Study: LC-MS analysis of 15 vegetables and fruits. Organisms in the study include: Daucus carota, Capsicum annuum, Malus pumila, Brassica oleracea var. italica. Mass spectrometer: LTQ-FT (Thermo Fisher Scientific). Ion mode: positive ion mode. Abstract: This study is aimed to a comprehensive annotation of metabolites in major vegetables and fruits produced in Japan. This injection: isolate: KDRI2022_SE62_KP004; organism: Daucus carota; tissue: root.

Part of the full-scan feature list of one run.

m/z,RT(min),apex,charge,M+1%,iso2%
776.574,97.73,3.5e4,1,40,-
425.214,97.73,9.8e3,-,-,-
277.180,97.73,8.8e3,-,-,-
346.285,97.73,6.1e3,-,-,-
528.304,97.73,5.7e3,-,-,-
701.415,97.73,4.5e3,-,-,-
542.321,97.73,4.1e3,-,-,-
392.229,97.73,3.8e3,-,-,-
403.232,97.79,3.9e4,1,14,-
329.159,97.79,1.0e4,-,-,-
600.470,97.79,8.4e3,-,-,-
441.187,97.79,7.2e3,-,-,-
487.300,97.79,6.8e3,-,-,-
361.223,97.79,5.8e3,-,-,-
426.290,97.79,5.7e3,-,-,-
482.268,97.79,5.0e3,-,-,-
510.291,97.79,4.6e3,-,-,-
748.641,97.85,1.3e4,-,-,-
654.515,97.85,5.7e3,-,-,-
671.552,97.85,5.7e3,-,-,-
484.398,97.85,4.8e3,-,-,-
524.306,97.85,4.2e3,-,-,-
1074.309,97.90,1.1e4,-,-,-
441.883,97.90,5.7e3,-,-,-
669.615,97.90,3.1e3,-,-,-
323.240,97.95,2.7e3,-,-,-
408.280,97.98,3.4e3,-,-,-
430.319,97.98,3.3e3,-,-,-
466.271,98.03,4.8e3,-,-,-
748.515,98.03,4.0e3,-,-,-
454.264,98.03,3.6e3,-,-,-
703.213,98.08,2.2e4,-,-,-
704.213,98.08,1.7e4,1,42,-
667.177,98.08,1.4e4,1,65,46
952.847,98.08,7.4e3,-,-,-
753.476,98.08,7.2e3,-,-,-
732.547,98.14,3.7e4,1,34,-
654.508,98.14,5.8e3,-,-,-
341.194,98.14,2.2e3,-,-,-
674.481,98.19,1.2e4,-,-,-
512.277,98.19,6.8e3,-,-,-
556.440,98.19,6.4e3,-,-,-
702.214,98.24,3.2e4,-,-,-
964.825,98.24,1.1e4,-,-,-
228.232,98.24,5.3e3,-,-,-
526.307,98.24,4.7e3,-,-,-
269.258,98.24,4.6e3,-,-,-
498.281,98.24,3.0e3,-,-,-
399.270,98.24,2.8e3,-,-,-
324.289,98.29,1.3e4,-,-,-
716.232,98.29,5.2e3,-,-,-
309.261,98.29,3.8e3,-,-,-
470.262,98.34,4.5e3,-,-,-
702.538,98.39,5.5e3,-,-,-
458.281,98.39,4.0e3,-,-,-
1087.316,98.43,3.6e3,-,-,-
489.228,98.48,5.7e4,1,32,-
688.520,98.48,4.5e4,1,37,-
520.270,98.48,3.3e4,1,29,-
527.183,98.48,1.4e4,-,-,-
573.296,98.48,1.2e4,-,-,-
709.460,98.48,9.6e3,-,-,-
506.255,98.54,3.0e4,1,38,-
534.289,98.54,1.2e4,-,-,-
646.591,98.54,3.4e3,-,-,-
281.247,98.54,3.3e3,-,-,-
239.212,98.54,2.6e3,-,-,-
839.164,98.61,5.5e3,-,-,-
484.403,98.61,4.8e3,-,-,-
764.527,98.61,4.3e3,-,-,-
512.414,98.61,4.2e3,-,-,-
408.223,98.61,3.6e3,-,-,-
482.274,98.67,3.2e3,-,-,-
959.673,98.73,8.1e3,-,-,-
428.247,98.73,5.2e3,-,-,-
512.279,98.73,4.0e3,-,-,-
494.294,98.73,3.7e3,-,-,-
350.267,98.79,6.2e3,-,-,-
695.495,98.79,6.1e3,-,-,-
687.195,98.79,5.0e3,-,-,-
627.467,98.85,9.0e3,-,-,-
526.292,98.85,6.1e3,-,-,-
644.495,98.90,4.8e4,1,43,-
665.418,98.90,9.3e3,1,48,-
658.514,98.93,7.7e3,-,-,-
466.264,98.93,5.6e3,-,-,-
447.216,98.93,3.6e3,-,-,-
520.581,98.93,3.0e3,-,-,-
959.682,98.98,7.8e3,-,-,-
506.296,98.98,3.9e3,-,-,-
468.284,98.98,3.6e3,-,-,-
612.185,99.03,7.4e3,-,-,-
366.241,99.10,3.8e3,-,-,-
583.442,99.23,9.1e3,-,-,-
614.491,99.23,9.0e3,-,-,-
600.463,99.27,4.7e4,1,39,-
616.408,99.27,1.8e4,-,-,-
614.482,99.27,7.2e3,-,-,-
480.158,99.27,6.6e3,-,-,-
512.272,99.31,6.9e3,-,-,-
